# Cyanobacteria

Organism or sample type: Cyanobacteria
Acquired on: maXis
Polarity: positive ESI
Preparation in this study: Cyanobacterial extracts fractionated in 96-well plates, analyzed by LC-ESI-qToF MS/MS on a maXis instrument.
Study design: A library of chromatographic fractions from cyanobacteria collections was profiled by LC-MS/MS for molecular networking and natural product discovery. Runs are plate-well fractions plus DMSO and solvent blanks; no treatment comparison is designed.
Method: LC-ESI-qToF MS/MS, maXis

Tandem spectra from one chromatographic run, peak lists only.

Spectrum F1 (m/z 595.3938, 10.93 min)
Major (over 25%): 593.4767 593.4206 592.4647 526.2892 525.2856 362.9375 343.2133 339.2134 320.8608 294.9490 285.1378 252.8765 226.9570 207.1697 184.8867 158.9608 147.1210 121.1041

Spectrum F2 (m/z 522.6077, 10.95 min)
Major (over 25%): 520.5756 503.3072 456.3127 455.3134 270.3140 184.8858
Minor (up to 25%): 520.5129 506.0122 479.3492 478.0821 458.9384 457.8505 448.4041 441.3084 441.2722 388.8515 320.8622 271.3156

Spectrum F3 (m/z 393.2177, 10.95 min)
Major (over 25%): 391.2708 391.1974 390.6608 390.2518 377.0872 374.2133 362.1875 331.2575 325.9684 287.1537 266.0035 256.9634 252.1305 226.9533 187.0323 158.9628 145.0997 138.0877

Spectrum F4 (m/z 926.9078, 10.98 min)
Major (over 25%): 495.5639 494.5621
Minor (up to 25%): 854.7707 796.7798 508.5740 497.5743 496.5661 494.5042 455.3114 447.1268 430.9125 420.9612 332.8886 302.2015 280.1672 226.9508 216.9203 134.9942

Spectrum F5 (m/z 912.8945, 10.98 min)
Major (over 25%): 495.5662 494.5599
Minor (up to 25%): 909.5364 642.4025 520.2254 498.9073 496.5739 482.5460 480.5415 469.9270 455.3053 442.9156 440.3182 368.7804 281.0574 265.9581 236.2363 233.1750

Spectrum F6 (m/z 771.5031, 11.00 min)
Major (over 25%): 769.5362 635.8740 634.8822 566.8912 499.9036 498.8997 488.8920 430.9161 362.9214 226.9509 158.9602
Minor (up to 25%): 769.4756 702.8397 450.9750 446.2873 293.2228 252.8789 163.0985

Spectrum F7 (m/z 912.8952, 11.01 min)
Major (over 25%): 495.5632 494.5640
Minor (up to 25%): 874.4493 563.3774 555.2672 541.8702 496.5634 490.2175 482.5345 481.5520 480.5544 471.3440 379.2977 362.9320 341.1158 326.8821 263.0226 226.9493

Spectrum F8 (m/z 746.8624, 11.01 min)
Major (over 25%): 710.3769 709.3749
Minor (up to 25%): 744.8365 744.4868 744.4363 711.3735 693.3423 684.3848 683.4407 613.3420 590.3747 533.4066 475.3971 361.2227 358.3008 226.9498 175.9547 106.9541

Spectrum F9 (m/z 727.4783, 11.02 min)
Major (over 25%): 725.4599 687.4332 686.4365 685.4258 660.7914 628.4046 604.4103 562.3824 511.8646 455.3079 430.9182 397.3546 321.8670 302.1966 252.8713 226.9519 184.9809 183.0936

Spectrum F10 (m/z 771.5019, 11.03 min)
Major (over 25%): 498.8967 430.9105 226.9508
Minor (up to 25%): 769.5059 768.5103 728.4236 707.5242 701.3912 637.4927 634.8830 566.8917 552.3273 458.3306 295.2036 294.9448 242.1013 215.1052 158.9613

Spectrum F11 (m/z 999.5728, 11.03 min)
Major (over 25%): 702.2740 616.2325 495.5714 494.5637
Minor (up to 25%): 997.6661 868.7695 732.2830 703.2736 689.2614 644.2621 617.2261 598.8110 557.2147 524.8102 507.3312 496.5704 494.4317 226.9495

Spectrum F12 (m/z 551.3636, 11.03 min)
Major (over 25%): 549.4175 509.5455 508.5457 481.2563
Minor (up to 25%): 548.4081 523.5936 316.1485 308.1712 286.2482 279.1956 270.1463 256.2693 229.1248 229.0736 191.1739 172.0643 171.0648 122.0967

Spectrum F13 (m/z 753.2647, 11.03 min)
Major (over 25%): 751.2448 712.3812 711.3775 710.3822 709.3810
Minor (up to 25%): 751.5444 751.4793 751.4288 735.0295 713.3782 700.4796 695.3513 693.3506 653.3184 617.4794 463.2451 447.2184 226.9525

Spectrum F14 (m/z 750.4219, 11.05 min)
Major (over 25%): 712.3809 711.3795 710.3868 709.3828
Minor (up to 25%): 750.4189 748.8725 748.4707 747.8486 747.5382 747.5175 746.8497 714.3961 713.4015 695.3655 653.3243 447.2005 352.8969 226.9492

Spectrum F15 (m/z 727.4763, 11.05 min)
Major (over 25%): 725.4477 724.9921 686.4590 685.4373 654.4353 634.0722 453.8902 445.2729 422.8909 316.1354 294.9344 262.1114 255.1594 252.8794 226.9735 226.9480 205.1245 195.0132

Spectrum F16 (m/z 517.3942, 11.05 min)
Major (over 25%): 515.4507 515.3500 515.2701 515.0728 514.5580 477.3231 458.3364 455.3925 451.9587 436.9836 316.2132 275.1127 255.1308 193.0448 177.0133 142.9701 129.9879 122.0923

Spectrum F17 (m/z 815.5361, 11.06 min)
Major (over 25%): 813.6044 813.5665 779.5113 745.4233 637.4797 561.3652 510.3364 498.3488 456.3087 455.3064 386.2349 371.1767 342.2236 271.0082 226.9521 158.9615 155.0646 129.0659

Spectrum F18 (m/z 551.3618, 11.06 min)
Major (over 25%): 551.3560 508.5426
Minor (up to 25%): 549.8544 549.3604 548.5861 509.5504 482.2533 481.2615 470.2239 280.2100 279.1899 256.2654 226.9765 217.0720 200.0960 182.0910 163.1147 122.0960

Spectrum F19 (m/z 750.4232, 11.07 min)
Major (over 25%): 711.3804 710.3865 709.3821
Minor (up to 25%): 748.8702 748.5374 747.8555 746.8558 713.3823 712.3899 695.3572 693.3538 684.4365 653.3337 494.5569 403.1933 352.2444 249.1923 226.9486

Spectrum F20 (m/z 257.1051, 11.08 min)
Major (over 25%): 255.1944 255.1538 255.1276 213.1400 195.1299 187.0553 173.1042 166.0663 159.0905 141.9533 125.0992

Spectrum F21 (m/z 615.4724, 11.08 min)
Major (over 25%): 613.3419
Minor (up to 25%): 613.4290 469.4386 447.1185 415.3002 372.2511 361.1718 340.1685 327.2223 318.2465 294.9412 292.2995 278.3108 263.1693 211.1719 173.0792 161.0950 122.0945

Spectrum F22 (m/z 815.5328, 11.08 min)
Major (over 25%): 813.7310 813.5233 677.8068 631.7137 611.9267 606.4494 555.3500 547.3400 455.3117 447.9142 388.9227 388.8536 379.2960 341.2633 300.1665 226.9493 200.9500 132.9797

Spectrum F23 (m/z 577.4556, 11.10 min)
Major (over 25%): 575.4236 575.3906 575.2281 519.7155 512.3054 439.0854 407.3266 372.1689 322.2500 321.2338 304.9670 279.1903 268.3009 250.8844 243.1148 188.0603 185.8805 129.9828

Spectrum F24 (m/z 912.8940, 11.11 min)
Major (over 25%): 495.5652 494.5640 226.9511
Minor (up to 25%): 909.6196 845.5137 843.8825 642.8198 499.3691 497.5695 496.5735 480.5441 469.9155 438.4994 349.1828 261.0866 257.0988 213.2612 158.9618

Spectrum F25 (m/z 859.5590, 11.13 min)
Major (over 25%): 857.6851 857.5471 667.2908 592.8092 556.8597 554.8982 495.5692 494.5645 447.8918 441.2998 439.5126 438.5004 388.8509 317.1933 315.1584 265.9633 226.9489
Minor (up to 25%): 131.0812

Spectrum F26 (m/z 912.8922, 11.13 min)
Major (over 25%): 495.5691 494.5636
Minor (up to 25%): 910.6646 867.8722 576.4640 497.5656 441.2997 438.4959 430.9048 376.2427 362.9246 309.1349 301.1802 226.9486 158.9570 147.1308 122.0941 106.9543

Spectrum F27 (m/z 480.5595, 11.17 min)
Major (over 25%): 478.2745 478.2306 477.1170 468.8152 441.2963 423.3306 411.7321 333.7112 283.1914 256.3069 256.2644 254.2830 254.0527 243.9375 242.1719 240.2720 201.1661 172.0586

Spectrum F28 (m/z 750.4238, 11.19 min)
Major (over 25%): 711.3794 710.3831 709.3794
Minor (up to 25%): 747.8445 746.8485 713.3834 712.3829 694.3527 693.3521

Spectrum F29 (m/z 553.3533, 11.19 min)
Major (over 25%): 551.3535 498.2785 497.2772
Minor (up to 25%): 553.3563 551.6264 550.6232 538.3192 509.5426 508.5432 499.2870 497.0675 442.2141 441.2939 441.2139 385.1557 309.1273 279.1954 184.8912

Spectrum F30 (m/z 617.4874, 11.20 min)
Major (over 25%): 615.4510 615.4010 615.3422 614.3487 519.2519 362.2383 361.2326 173.0757
Minor (up to 25%): 601.5012 481.3567 453.8836 349.0077 275.2301 273.1703 217.1794 192.0970 191.1763 121.0668

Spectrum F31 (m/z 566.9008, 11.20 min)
Major (over 25%): 565.3792 565.3149 530.5426 522.5594 519.3248 431.9225 430.9114 425.1756 362.9263 294.9369 279.1920 226.9499 158.9616
Minor (up to 25%): 564.6130 448.2153 429.3389 425.3439 333.1299

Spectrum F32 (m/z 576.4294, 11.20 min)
Major (over 25%): 521.3549 520.3538 475.2937 363.1740 307.1075 251.0443
Minor (up to 25%): 574.4314 573.4705 573.3419 522.3644 521.1725 476.2983 420.2376 419.2359 371.1594 364.1741 321.2929 308.1079

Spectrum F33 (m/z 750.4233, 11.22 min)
Major (over 25%): 711.5487 710.5531 709.5493
Minor (up to 25%): 713.5499 712.5513 693.5145

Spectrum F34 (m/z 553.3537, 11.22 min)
Major (over 25%): 551.4853 508.6654 498.4001 497.3963
Minor (up to 25%): 551.7572 551.5656 550.7186 550.4078 510.6694 509.6675 508.7348 505.4427 499.4064 491.4288 442.3208 441.3239 385.2447 235.0974

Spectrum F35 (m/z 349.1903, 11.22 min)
Major (over 25%): 347.3355 347.2511 347.2131 346.2482 283.0784 218.2270 145.9993

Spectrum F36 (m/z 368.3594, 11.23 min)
Major (over 25%): 366.3591 365.2208 349.4000 324.3983 303.2276 302.2457 301.3380 301.2572 251.9006 243.7660 233.0343 227.1886 184.9300 117.0429 73.1014

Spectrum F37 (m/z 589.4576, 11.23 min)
Major (over 25%): 587.5881 587.5447 586.0505 564.4768 519.5126 517.3734 489.3879 466.4825 455.2910 420.2637 387.2374 385.0548 363.3387 251.1524 227.0087 178.1529 173.1206 156.1388

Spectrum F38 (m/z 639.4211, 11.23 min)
Major (over 25%): 637.6338 637.6136 637.5052 607.5134 574.7238 570.4589 569.4487 432.0177 390.3413 385.3478 384.3832 383.3147 363.0118 356.0204 296.0060 219.1572 121.1242 95.1096

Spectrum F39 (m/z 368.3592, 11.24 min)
Major (over 25%): 366.3682 366.3192 327.3544 325.8182 323.3328 319.7096 301.3213 282.9006 277.0282 252.9943 244.1685 243.1586 184.9790 172.8202 159.1929 133.1570 130.0466 51.8976

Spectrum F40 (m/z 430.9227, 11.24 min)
Major (over 25%): 227.0571
Minor (up to 25%): 429.3738 428.4131 399.3864 387.4462 321.0159 320.2437 299.1219 293.3417 259.2065 190.8241 187.2331 184.9763 181.2051 159.0404 149.0903 122.1518 91.0278

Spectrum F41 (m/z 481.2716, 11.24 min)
Major (over 25%): 479.4657 479.0025 478.5035 446.4911 443.5262 442.9227 441.5091 423.5150 349.3409 340.6552 268.0433 240.2462 199.1857 189.1092 166.1751 145.1706 133.1639 122.1584

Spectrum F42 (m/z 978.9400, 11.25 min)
Major (over 25%): 495.8039 494.7982
Minor (up to 25%): 523.8533 522.8385 499.1303 496.8079 469.5600 462.2037 431.1150 405.0999 363.0949 354.2322 295.0866 228.0712 227.0574 227.0292 217.1886 130.0453

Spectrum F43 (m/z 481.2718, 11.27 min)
Major (over 25%): 478.5243 442.5085 441.5053
Minor (up to 25%): 479.5613 479.5021 478.7160 478.4851 446.0756 436.7986 423.5205 412.3249 309.3448 298.3202 280.1207 273.3400 232.2394 145.1764 123.1376

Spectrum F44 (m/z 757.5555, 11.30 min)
Major (over 25%): 714.7253 713.7242 712.7221
Minor (up to 25%): 755.8138 754.8630 753.7219 748.6640 715.7476 711.7245 695.6795 656.6159 331.3036 316.3586 266.0865 244.0600 234.8038 227.0527 159.0413

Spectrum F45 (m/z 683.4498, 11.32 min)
Major (over 25%): 681.7227 680.7809 618.7664 617.7609 613.6240 599.1730 475.5253 455.2289 361.4054 317.3757 272.2778 227.0555 215.2277 200.1819 185.2366 183.1831 183.1508 122.1542

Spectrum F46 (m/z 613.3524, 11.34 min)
Major (over 25%): 361.3193 303.2904
Minor (up to 25%): 611.7703 611.7162 592.9525 579.5974 477.2799 409.2824 339.2359 334.3919 333.3008 321.3205 275.2625 217.2433 136.1445 135.0273 107.1116 94.0913

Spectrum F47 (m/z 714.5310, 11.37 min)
Major (over 25%): 712.4216 711.4249 711.3843 226.9506 174.9978 158.9683
Minor (up to 25%): 664.4342 649.4445 648.4633 643.3410 636.4118 634.8813 562.3721 537.6813 496.8237 379.2671 265.9522 257.1459

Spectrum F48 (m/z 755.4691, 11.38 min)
Major (over 25%): 712.3814 711.3771 710.3828
Minor (up to 25%): 752.4071 714.3834 713.3840 712.4730 709.3748 697.3532 696.3485 695.3499 694.3596 655.3192 621.4556 617.4777 523.2203 456.3040 226.9498

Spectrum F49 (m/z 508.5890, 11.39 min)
Major (over 25%): 506.5659 506.5172 505.3443 469.3254 464.3468 442.4299 441.3040 438.2198 437.2393 413.2827 307.9717 265.9648 256.2629 239.9268 238.9044 228.2256 226.9675 200.1974

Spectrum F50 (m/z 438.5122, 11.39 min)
Major (over 25%): 436.4720 436.2599 392.0731 375.2061 371.1604 302.1698 301.1756 289.1659 287.1590 273.2341 242.2780 242.2507 215.2547 214.2485 185.8894 149.0251

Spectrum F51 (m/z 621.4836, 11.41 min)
Major (over 25%): 619.4760 619.4021 618.4772 617.4684 478.3677 407.2734 138.0277
Minor (up to 25%): 618.4066 561.2844 480.3676 477.3598 449.3215 394.2695 323.2591 323.1764 225.0776 212.0630 211.0603

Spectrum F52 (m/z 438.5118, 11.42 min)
Major (over 25%): 436.4047 436.2153 430.1615 399.2578 393.3740 378.0521 371.1569 327.3369 322.3044 303.1977 301.1740 298.2587 297.1221 244.1312 242.2844 228.2282 226.9701 122.0613

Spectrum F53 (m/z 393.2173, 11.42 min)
Major (over 25%): 391.2745 391.1995 391.1697 373.2303 361.2279 359.2070 323.0444 257.0828 226.9512 226.0775 186.0899 158.9643 155.0891 129.0544

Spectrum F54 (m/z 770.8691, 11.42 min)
Major (over 25%): 770.8644 767.5237 757.5286 702.8716 637.4434 634.8716 566.8883 498.9057 431.9159 430.9192 362.9240 226.9522 158.9606
Minor (up to 25%): 768.5352 461.6523 319.2068 242.9292 149.1075

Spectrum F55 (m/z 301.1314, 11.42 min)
Major (over 25%): 299.2254 299.1917 299.1152 298.2484 258.3129 258.2763 255.1717 133.0851 124.1170 121.0628

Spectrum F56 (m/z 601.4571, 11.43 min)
Major (over 25%): 599.4471 598.3984 585.3921 564.3484 543.4233 502.3859 430.9138 405.1773 369.6553 295.1869 279.1898 226.9526 219.7659 192.1082 183.0723 158.9611 147.0755 109.8556

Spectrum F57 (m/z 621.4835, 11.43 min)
Major (over 25%): 619.6301 619.5364 618.6147 617.6262 555.6458 491.4417 335.3269 227.0007
Minor (up to 25%): 603.5915 555.4252 547.5144 478.4756 420.9775 375.2570 363.3275 309.2362 198.1010 181.1239

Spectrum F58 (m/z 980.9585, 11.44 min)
Major (over 25%): 495.6817 494.6794
Minor (up to 25%): 915.7836 815.6871 731.9056 606.0464 510.4721 509.4614 496.6858 444.3292 433.0229 431.0109 412.3943 402.0254 372.1978 363.0101 227.0049 158.9991

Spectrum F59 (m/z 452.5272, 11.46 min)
Major (over 25%): 450.4745 449.8565 449.4815 449.4049 421.3199 420.5162 409.3330 393.2984 391.3521 365.2615 365.0370 329.2165 298.3728 293.2547 289.2530 253.9321 187.1176 107.0329

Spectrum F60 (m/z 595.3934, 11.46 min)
Major (over 25%): 593.5757 593.5342 592.5968 591.5917 547.3873 526.4106 525.4138 494.6779 492.6768 431.0257 364.3427 363.0071 317.2959 257.0182 227.0043 170.1282 159.0018 155.1103

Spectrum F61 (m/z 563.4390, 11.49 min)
Major (over 25%): 561.3990 561.3150 561.2580 522.5609 520.5764 430.9137 362.9250 294.9325 226.9478 158.9653
Minor (up to 25%): 560.6034 521.5740 505.3613 493.3840 431.9175 281.1964 271.1485 227.9541

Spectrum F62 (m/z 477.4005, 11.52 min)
Major (over 25%): 477.3937
Minor (up to 25%): 475.4174 475.3745 474.4240 460.2757 415.4003 408.1830 400.7181 391.2841 375.1548 366.9543 296.3365 283.1754 256.2662 232.9881 195.1738 165.0236 156.9459

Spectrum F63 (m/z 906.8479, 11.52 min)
Major (over 25%): 904.5673 903.5637 498.8939 226.9504
Minor (up to 25%): 838.8475 770.8546 702.8629 686.4492 634.8734 566.8868 494.5590 490.3025 432.9211 430.9132 365.2445 361.9162 265.9581 158.9636

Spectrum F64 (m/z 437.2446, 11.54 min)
Major (over 25%): 435.4881 435.4083 434.4569 434.3227 397.3588 388.9443 380.2588 373.2002 370.2604 352.3839 335.1974 322.9283 320.9390 304.2554 271.1379 198.0258 184.9284 150.0610

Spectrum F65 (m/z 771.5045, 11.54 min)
Major (over 25%): 769.6406 567.0312 499.0231 431.0150 227.0039 159.0007
Minor (up to 25%): 768.7210 767.7421 701.5562 635.0228 604.1786 495.6688 470.0397 363.0176 201.0017 185.1824 136.1484 133.1307

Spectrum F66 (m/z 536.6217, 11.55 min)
Major (over 25%): 534.6935 533.6693 533.5359 519.6820 481.3739 467.4628 453.8810 453.3321 408.3051 402.0392 395.2942 382.9301 366.4478 365.2599 313.1489 269.0247 266.0247 227.2103

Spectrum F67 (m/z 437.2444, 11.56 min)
Major (over 25%): 435.4959 435.3547 435.3079 435.2510 434.3700 371.2514 349.2718 320.9377 301.2465 299.1600 286.2100 267.1092 195.0683 189.1396 184.9262 165.0586 159.1538 144.1349

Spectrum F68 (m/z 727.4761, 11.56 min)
Major (over 25%): 724.6194 685.6031 650.4686 577.5509 528.0024 505.4925 496.4528 489.4436 431.0031 404.3942 319.1772 303.2883 243.9974 243.2176 227.0010 210.9331 179.1410 117.1189

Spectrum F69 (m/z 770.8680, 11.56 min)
Major (over 25%): 567.0245 494.6998 431.0207 227.0054
Minor (up to 25%): 767.7188 701.5488 641.7458 635.0245 573.3823 499.0190 487.4595 470.0364 460.4047 345.3138 217.1534 215.1954 159.0023 143.1806

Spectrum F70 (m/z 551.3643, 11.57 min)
Major (over 25%): 549.7023 549.5384 549.4808 508.6669 492.6708 481.3800
Minor (up to 25%): 548.7223 511.4217 465.3742 464.6532 435.1430 241.2318 207.1315 142.1013 133.1334 127.0627 108.1031 107.9936

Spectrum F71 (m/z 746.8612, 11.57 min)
Major (over 25%): 710.5529 709.5499
Minor (up to 25%): 743.7484 711.5504 711.4131 699.6492 693.5244 683.6098 679.6602 637.5673 631.5803 626.5428 611.6304 489.4480 345.0771 227.0042 208.1756 130.0213

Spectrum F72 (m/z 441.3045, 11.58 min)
Major (over 25%): 441.2984 439.5038 438.5018
Minor (up to 25%): 439.7224 439.3302 439.2442 438.2352 351.1964 324.2847 323.1996 310.8888 304.9816 298.3067 287.3115 252.2625 252.2119 251.0974 220.2185

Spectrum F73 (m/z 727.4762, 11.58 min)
Major (over 25%): 723.5134 686.4415 685.4365 683.4025 660.5354 657.3649 654.6660 560.8433 504.3215 430.9108 359.8803 333.2015 308.2834 252.8764 226.9492 218.9226 161.1333 157.0390

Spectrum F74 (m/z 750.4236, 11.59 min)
Major (over 25%): 747.8491 746.8558 711.3849 710.3855 709.3813
Minor (up to 25%): 748.5202 747.6546 747.5261 746.4300 712.3842 694.3444 683.4321 615.4585 553.5004 430.9068 382.2603 323.1817 226.9518
